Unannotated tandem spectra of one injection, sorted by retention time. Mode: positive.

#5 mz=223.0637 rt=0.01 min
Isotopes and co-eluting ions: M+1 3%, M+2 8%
  m/z:68.0745 I:21
  m/z:93.9115 I:19
  m/z:159.0493 I:28
  m/z:207.0319 I:23
  m/z:223.0642 I:100

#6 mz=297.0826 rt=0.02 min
  m/z:91.0582 I:51
  m/z:114.0100 I:16
  m/z:176.9030 I:19
  m/z:225.0428 I:20
  m/z:240.9844 I:19
  m/z:250.9759 I:23
  m/z:256.2626 I:23
  m/z:281.0515 I:39
  m/z:283.0296 I:100

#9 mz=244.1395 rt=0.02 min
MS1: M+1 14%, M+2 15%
  m/z:101.0087 I:12
  m/z:119.0192 I:100
  m/z:137.0296 I:66
  m/z:142.0350 I:60
  m/z:155.0843 I:2
  m/z:160.0455 I:28
  m/z:161.0427 I:3
  m/z:161.0659 I:94
  m/z:179.0400 I:4
  m/z:179.0764 I:85
  m/z:184.0820 I:6
  m/z:202.0922 I:2

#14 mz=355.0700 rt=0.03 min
  m/z:91.0579 I:100
  m/z:111.9347 I:20
  m/z:124.8665 I:20
  m/z:285.0101 I:66
  m/z:355.0688 I:41

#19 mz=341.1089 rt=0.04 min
  m/z:231.9342 I:7
  m/z:237.8568 I:7
  m/z:281.0523 I:9
  m/z:299.0616 I:100

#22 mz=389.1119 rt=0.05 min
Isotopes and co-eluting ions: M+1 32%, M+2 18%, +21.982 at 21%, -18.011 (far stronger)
  m/z:62.9178 I:79
  m/z:105.0816 I:87
  m/z:167.9036 I:75
  m/z:225.0427 I:97
  m/z:320.7989 I:100
  m/z:364.1009 I:91
  m/z:371.0608 I:87

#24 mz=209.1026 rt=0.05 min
  m/z:77.8890 I:5
  m/z:110.0486 I:6
  m/z:135.0806 I:36
  m/z:149.0231 I:9
  m/z:149.0455 I:12
  m/z:167.0553 I:100
  m/z:176.0854 I:6
  m/z:177.7977 I:5
  m/z:209.1015 I:9

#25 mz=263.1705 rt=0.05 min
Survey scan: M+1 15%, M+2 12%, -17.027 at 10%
  m/z:81.0323 I:11
  m/z:104.9926 I:12
  m/z:119.0191 I:85
  m/z:137.0295 I:69
  m/z:161.0416 I:14
  m/z:161.0661 I:100
  m/z:179.0551 I:9
  m/z:179.0607 I:12
  m/z:179.0764 I:94
  m/z:233.1896 I:12

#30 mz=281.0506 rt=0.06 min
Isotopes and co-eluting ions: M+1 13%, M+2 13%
  m/z:72.9340 I:65
  m/z:77.6468 I:82
  m/z:83.7406 I:63
  m/z:84.8629 I:69
  m/z:90.8938 I:83
  m/z:92.1609 I:100
  m/z:93.3864 I:80
  m/z:153.4830 I:70
  m/z:161.6431 I:89
  m/z:275.8072 I:74

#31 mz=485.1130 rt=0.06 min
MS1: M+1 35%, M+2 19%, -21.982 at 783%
  m/z:56.3015 I:53
  m/z:82.4462 I:65
  m/z:208.2158 I:60
  m/z:244.3762 I:82
  m/z:485.1092 I:100

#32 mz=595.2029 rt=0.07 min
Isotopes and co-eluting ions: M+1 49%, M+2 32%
  m/z:54.4746 I:57
  m/z:59.0613 I:100
  m/z:109.1869 I:70
  m/z:111.2287 I:77
  m/z:130.2959 I:73
  m/z:131.5148 I:69
  m/z:212.9687 I:85
  m/z:497.5444 I:81

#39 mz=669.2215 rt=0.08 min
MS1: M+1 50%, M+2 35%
  m/z:59.0613 I:100
  m/z:207.9135 I:77
  m/z:268.2786 I:77
  m/z:289.2928 I:70
  m/z:313.3104 I:76
  m/z:351.3541 I:70
  m/z:443.2767 I:90
  m/z:459.2776 I:74

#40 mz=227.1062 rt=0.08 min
  m/z:52.9902 I:11
  m/z:121.0165 I:77
  m/z:139.0267 I:35
  m/z:144.0321 I:100
  m/z:162.0432 I:58
  m/z:163.0634 I:30
  m/z:167.0556 I:23
  m/z:181.0741 I:43

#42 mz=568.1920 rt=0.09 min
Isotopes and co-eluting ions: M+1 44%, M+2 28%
  m/z:111.0397 I:70
  m/z:148.9484 I:74
  m/z:211.0603 I:89
  m/z:266.2065 I:81
  m/z:335.1533 I:88
  m/z:456.1660 I:100

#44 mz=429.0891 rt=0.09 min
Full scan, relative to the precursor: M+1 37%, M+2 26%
  m/z:53.0615 I:67
  m/z:91.0576 I:100
  m/z:104.8841 I:74
  m/z:114.0154 I:95

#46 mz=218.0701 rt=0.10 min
  m/z:98.9758 I:69
  m/z:130.0076 I:44
  m/z:134.9964 I:100
  m/z:175.9855 I:44

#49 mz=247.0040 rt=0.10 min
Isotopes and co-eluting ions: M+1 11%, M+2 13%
  m/z:64.9785 I:27
  m/z:66.0491 I:35
  m/z:104.9929 I:100
  m/z:200.0134 I:34

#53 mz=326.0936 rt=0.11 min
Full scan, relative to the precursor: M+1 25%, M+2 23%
  m/z:71.8877 I:37
  m/z:78.9758 I:35
  m/z:123.0225 I:33
  m/z:129.8262 I:35
  m/z:221.7650 I:37
  m/z:249.8268 I:40
  m/z:261.0303 I:100

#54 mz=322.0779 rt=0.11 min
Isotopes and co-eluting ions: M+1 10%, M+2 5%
  m/z:63.5080 I:38
  m/z:64.5245 I:29
  m/z:299.0617 I:100
  m/z:305.3188 I:41

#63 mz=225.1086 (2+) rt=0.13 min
  m/z:101.0092 I:6
  m/z:114.0910 I:2
  m/z:119.0192 I:58
  m/z:124.0247 I:5
  m/z:137.0295 I:43
  m/z:142.0349 I:100
  m/z:160.0454 I:47
  m/z:161.0659 I:34
  m/z:165.0509 I:3
  m/z:179.0763 I:29
  m/z:207.1498 I:2
  m/z:227.0404 I:6

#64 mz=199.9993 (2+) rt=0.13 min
  m/z:73.9568 I:8
  m/z:98.9757 I:56
  m/z:114.9832 I:30
  m/z:116.9862 I:78
  m/z:132.9934 I:22
  m/z:134.9966 I:88
  m/z:135.0505 I:11
  m/z:135.9563 I:13
  m/z:153.0071 I:26
  m/z:153.9671 I:35
  m/z:158.0125 I:10
  m/z:158.9727 I:20
  m/z:176.9830 I:100
  m/z:194.9927 I:8

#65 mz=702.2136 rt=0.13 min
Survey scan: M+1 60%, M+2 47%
  m/z:112.9300 I:79
  m/z:353.7498 I:90
  m/z:355.0718 I:76
  m/z:359.0271 I:100

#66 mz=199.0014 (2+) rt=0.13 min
  m/z:50.6949 I:8
  m/z:50.7056 I:8
  m/z:87.9968 I:10
  m/z:108.7898 I:10
  m/z:116.9723 I:63
  m/z:116.9857 I:22
  m/z:131.9955 I:34
  m/z:152.9698 I:15
  m/z:156.9806 I:10
  m/z:175.9849 I:100
  m/z:176.0231 I:12
  m/z:184.7997 I:9
  m/z:188.8259 I:12

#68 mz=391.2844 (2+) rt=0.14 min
  m/z:55.8932 I:15
  m/z:56.6977 I:14
  m/z:57.0708 I:15
  m/z:92.7839 I:23
  m/z:106.7452 I:19
  m/z:129.5282 I:19
  m/z:149.0232 I:100
  m/z:166.8750 I:21
  m/z:200.0046 I:20
  m/z:252.5281 I:22

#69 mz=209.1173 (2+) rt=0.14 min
  m/z:55.7621 I:3
  m/z:65.3731 I:4
  m/z:67.5638 I:3
  m/z:70.8079 I:3
  m/z:94.0766 I:3
  m/z:99.7456 I:3
  m/z:108.4315 I:4
  m/z:115.4972 I:3
  m/z:131.4416 I:3
  m/z:135.0806 I:36
  m/z:149.0235 I:10
  m/z:149.0449 I:8
  m/z:167.0554 I:100
  m/z:169.0356 I:5

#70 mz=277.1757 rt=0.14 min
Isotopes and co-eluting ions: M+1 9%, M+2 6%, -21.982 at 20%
  m/z:53.4504 I:61
  m/z:61.9012 I:66
  m/z:62.8460 I:70
  m/z:64.5798 I:74
  m/z:71.2785 I:82
  m/z:75.8446 I:67
  m/z:78.2722 I:66
  m/z:79.2119 I:70
  m/z:83.0852 I:70
  m/z:95.3348 I:79
  m/z:130.3453 I:77
  m/z:197.6437 I:85
  m/z:277.1757 I:100

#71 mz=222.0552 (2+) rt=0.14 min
  m/z:59.3700 I:7
  m/z:61.1304 I:8
  m/z:93.3484 I:9
  m/z:98.9760 I:79
  m/z:99.7306 I:8
  m/z:100.2468 I:9
  m/z:116.9862 I:81
  m/z:121.9682 I:8
  m/z:134.9966 I:100
  m/z:140.0021 I:17
  m/z:153.0075 I:26
  m/z:158.0124 I:78
  m/z:176.0237 I:13
  m/z:216.4633 I:8

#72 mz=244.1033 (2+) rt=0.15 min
  m/z:101.0087 I:5
  m/z:111.8843 I:2
  m/z:119.0192 I:100
  m/z:136.5153 I:3
  m/z:137.0295 I:71
  m/z:142.0350 I:69
  m/z:160.0455 I:31
  m/z:161.0292 I:4
  m/z:161.0415 I:5
  m/z:161.0659 I:92
  m/z:179.0398 I:5
  m/z:179.0764 I:82
  m/z:184.0822 I:9
  m/z:203.1137 I:2

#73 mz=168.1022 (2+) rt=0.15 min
  m/z:55.8813 I:9
  m/z:86.0042 I:8
  m/z:86.0971 I:18
  m/z:92.1560 I:13
  m/z:98.0969 I:15
  m/z:109.0651 I:100
  m/z:126.0916 I:59
  m/z:144.3295 I:11
  m/z:151.0752 I:27
  m/z:168.1018 I:63

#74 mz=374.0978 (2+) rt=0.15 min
  m/z:52.4837 I:37
  m/z:54.1876 I:34
  m/z:54.4701 I:39
  m/z:58.8838 I:49
  m/z:59.4814 I:39
  m/z:59.4864 I:46
  m/z:74.4406 I:46
  m/z:74.4530 I:48
  m/z:77.1327 I:50
  m/z:91.0581 I:100
  m/z:141.3006 I:45
  m/z:217.6313 I:56
  m/z:267.9222 I:52

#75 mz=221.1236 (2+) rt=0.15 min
  m/z:50.4845 I:45
  m/z:52.0189 I:50
  m/z:57.0302 I:45
  m/z:57.5345 I:48
  m/z:58.3009 I:47
  m/z:59.3240 I:52
  m/z:66.3951 I:54
  m/z:69.9957 I:56
  m/z:119.0191 I:98
  m/z:137.0295 I:100
  m/z:158.0408 I:72
  m/z:223.0175 I:55
  m/z:231.2059 I:58
  m/z:242.8969 I:81

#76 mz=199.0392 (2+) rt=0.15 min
  m/z:59.0301 I:9
  m/z:60.9259 I:12
  m/z:65.0277 I:10
  m/z:65.5808 I:9
  m/z:66.8164 I:10
  m/z:98.9759 I:18
  m/z:115.9644 I:17
  m/z:116.9723 I:31
  m/z:116.9866 I:20
  m/z:131.9957 I:19
  m/z:134.9967 I:19
  m/z:152.9699 I:16
  m/z:157.9754 I:16
  m/z:175.9856 I:100

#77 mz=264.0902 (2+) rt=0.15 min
  m/z:78.9997 I:6
  m/z:132.0769 I:9
  m/z:143.1116 I:7
  m/z:162.0685 I:6
  m/z:215.5570 I:8
  m/z:223.0631 I:35
  m/z:225.0428 I:100
  m/z:254.5130 I:7
  m/z:271.2470 I:8

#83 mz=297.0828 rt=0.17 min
  m/z:80.9484 I:42
  m/z:104.9930 I:15
  m/z:132.9876 I:26
  m/z:162.9980 I:21
  m/z:181.0084 I:52
  m/z:215.9833 I:18
  m/z:235.7353 I:14
  m/z:242.8297 I:14
  m/z:266.9987 I:23
  m/z:281.0518 I:20
  m/z:283.0302 I:100

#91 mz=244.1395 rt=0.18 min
  m/z:80.9485 I:2
  m/z:82.9456 I:2
  m/z:179.0768 I:2
  m/z:203.0526 I:100

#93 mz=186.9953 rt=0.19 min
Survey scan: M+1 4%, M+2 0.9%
  m/z:104.9927 I:100

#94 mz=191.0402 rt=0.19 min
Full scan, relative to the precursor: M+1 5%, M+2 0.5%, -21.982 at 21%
  m/z:62.9826 I:3
  m/z:167.0553 I:1
  m/z:173.0297 I:14
  m/z:191.0402 I:100

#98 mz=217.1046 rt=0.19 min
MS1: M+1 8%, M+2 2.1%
  m/z:80.9484 I:3
  m/z:82.9454 I:2
  m/z:96.9224 I:1
  m/z:98.9195 I:3
  m/z:104.9929 I:1
  m/z:135.0029 I:10
  m/z:176.0412 I:2
  m/z:176.0656 I:5
  m/z:217.1046 I:100

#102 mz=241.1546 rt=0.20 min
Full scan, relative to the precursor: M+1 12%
  m/z:62.9826 I:58
  m/z:65.0029 I:3
  m/z:80.9486 I:13
  m/z:82.9455 I:13
  m/z:98.9196 I:23
  m/z:100.9176 I:8
  m/z:116.9861 I:5
  m/z:172.9595 I:4
  m/z:181.0094 I:5
  m/z:223.0644 I:4
  m/z:225.0434 I:11
  m/z:241.1546 I:100

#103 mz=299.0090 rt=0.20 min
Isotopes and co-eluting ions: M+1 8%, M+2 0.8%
  m/z:62.9826 I:6
  m/z:104.9928 I:5
  m/z:135.0029 I:100

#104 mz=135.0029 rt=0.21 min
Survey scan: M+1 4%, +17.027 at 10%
  m/z:62.9827 I:24
  m/z:72.9560 I:2
  m/z:104.9929 I:7
  m/z:135.0030 I:100

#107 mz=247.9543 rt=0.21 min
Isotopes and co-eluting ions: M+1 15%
  m/z:66.9504 I:3
  m/z:69.9939 I:3
  m/z:80.9484 I:4
  m/z:82.9456 I:100
  m/z:104.9927 I:45
  m/z:105.9961 I:34
  m/z:119.9719 I:4
  m/z:174.1537 I:4
  m/z:207.1114 I:5

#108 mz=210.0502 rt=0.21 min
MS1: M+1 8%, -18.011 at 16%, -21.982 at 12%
  m/z:53.9241 I:8
  m/z:80.1124 I:10
  m/z:111.0777 I:10
  m/z:210.0500 I:100

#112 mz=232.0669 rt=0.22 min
  m/z:148.0006 I:2
  m/z:173.0300 I:6
  m/z:191.0403 I:100
  m/z:195.0008 I:2
  m/z:224.0975 I:2

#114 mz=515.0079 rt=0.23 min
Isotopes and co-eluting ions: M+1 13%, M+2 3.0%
  m/z:80.9486 I:4
  m/z:104.9927 I:81
  m/z:128.9536 I:17
  m/z:186.9953 I:100
  m/z:268.9983 I:38

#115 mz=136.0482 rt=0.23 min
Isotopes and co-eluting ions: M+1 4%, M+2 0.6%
  m/z:91.0548 I:1
  m/z:136.0482 I:100

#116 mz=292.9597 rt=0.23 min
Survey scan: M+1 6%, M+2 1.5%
  m/z:128.9536 I:100

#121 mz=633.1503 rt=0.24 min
  m/z:80.9485 I:39
  m/z:82.9455 I:33
  m/z:104.9927 I:92
  m/z:116.1463 I:7
  m/z:128.9536 I:100
  m/z:162.9514 I:10
  m/z:186.9956 I:78
  m/z:244.9543 I:65
  m/z:246.9506 I:61
  m/z:268.9990 I:56
  m/z:292.9579 I:10
  m/z:507.1011 I:9
  m/z:572.1125 I:10
  m/z:633.1481 I:46

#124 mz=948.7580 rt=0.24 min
  m/z:74.9061 I:50
  m/z:104.9927 I:67
  m/z:128.9539 I:94
  m/z:244.9539 I:100
  m/z:643.3792 I:62

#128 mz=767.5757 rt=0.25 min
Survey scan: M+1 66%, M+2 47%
  m/z:104.9928 I:78
  m/z:203.9476 I:47
  m/z:254.8246 I:69
  m/z:256.8217 I:100
  m/z:258.8173 I:67
  m/z:372.7415 I:49
  m/z:374.7329 I:57
  m/z:425.4588 I:53
  m/z:427.2284 I:43
  m/z:672.6827 I:68

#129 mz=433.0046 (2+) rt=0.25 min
  m/z:80.9486 I:24
  m/z:82.9455 I:9
  m/z:104.9928 I:100
  m/z:128.9536 I:8
  m/z:138.9065 I:2
  m/z:186.9954 I:58
  m/z:196.8655 I:2
  m/z:198.8621 I:5
  m/z:256.8208 I:3
  m/z:268.9983 I:6

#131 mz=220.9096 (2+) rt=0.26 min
  m/z:80.9485 I:100
  m/z:104.9927 I:9

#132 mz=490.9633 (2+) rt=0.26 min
  m/z:80.9486 I:100
  m/z:82.9455 I:18
  m/z:104.9927 I:97
  m/z:128.9537 I:21
  m/z:138.9066 I:13
  m/z:140.9035 I:11
  m/z:162.9509 I:7
  m/z:186.9953 I:68
  m/z:196.8652 I:11
  m/z:198.8621 I:17
  m/z:244.9540 I:37
  m/z:256.8211 I:13
  m/z:258.8182 I:6
  m/z:268.9984 I:22

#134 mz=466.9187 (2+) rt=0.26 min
  m/z:80.9486 I:95
  m/z:104.9928 I:100
  m/z:128.9537 I:21
  m/z:162.9510 I:12
  m/z:186.9955 I:46
  m/z:220.9093 I:8
  m/z:244.9541 I:67
  m/z:268.9976 I:8

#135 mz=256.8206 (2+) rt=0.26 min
  m/z:80.9486 I:100
  m/z:82.9456 I:33
  m/z:138.9065 I:6
  m/z:140.9035 I:6

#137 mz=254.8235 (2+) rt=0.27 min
  m/z:80.9486 I:100
  m/z:138.9065 I:10

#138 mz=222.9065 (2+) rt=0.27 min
  m/z:80.9485 I:100
  m/z:82.9456 I:98
  m/z:104.9927 I:21
  m/z:140.9032 I:3
  m/z:164.9206 I:4
  m/z:225.0427 I:12

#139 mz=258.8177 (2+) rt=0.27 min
  m/z:80.9486 I:100
  m/z:82.9456 I:96
  m/z:138.9066 I:2
  m/z:140.9035 I:12
  m/z:142.9004 I:3
  m/z:154.9692 I:8

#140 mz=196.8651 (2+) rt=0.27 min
  m/z:80.9485 I:100

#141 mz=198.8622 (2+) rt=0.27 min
  m/z:80.9485 I:100
  m/z:82.9456 I:51

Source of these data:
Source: Homo sapiens
Acquired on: Thermo Scientific Q Exactive Orbitrap
This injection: clinical group: secondary progressive multiple sclerosis; method: lipidomics positive mode; treatment: intracerebroventricular transplantation of allogeneic neural stem cells; material: cerebrospinal fluid; time: run-in end (before transplantation); time group: REND
Data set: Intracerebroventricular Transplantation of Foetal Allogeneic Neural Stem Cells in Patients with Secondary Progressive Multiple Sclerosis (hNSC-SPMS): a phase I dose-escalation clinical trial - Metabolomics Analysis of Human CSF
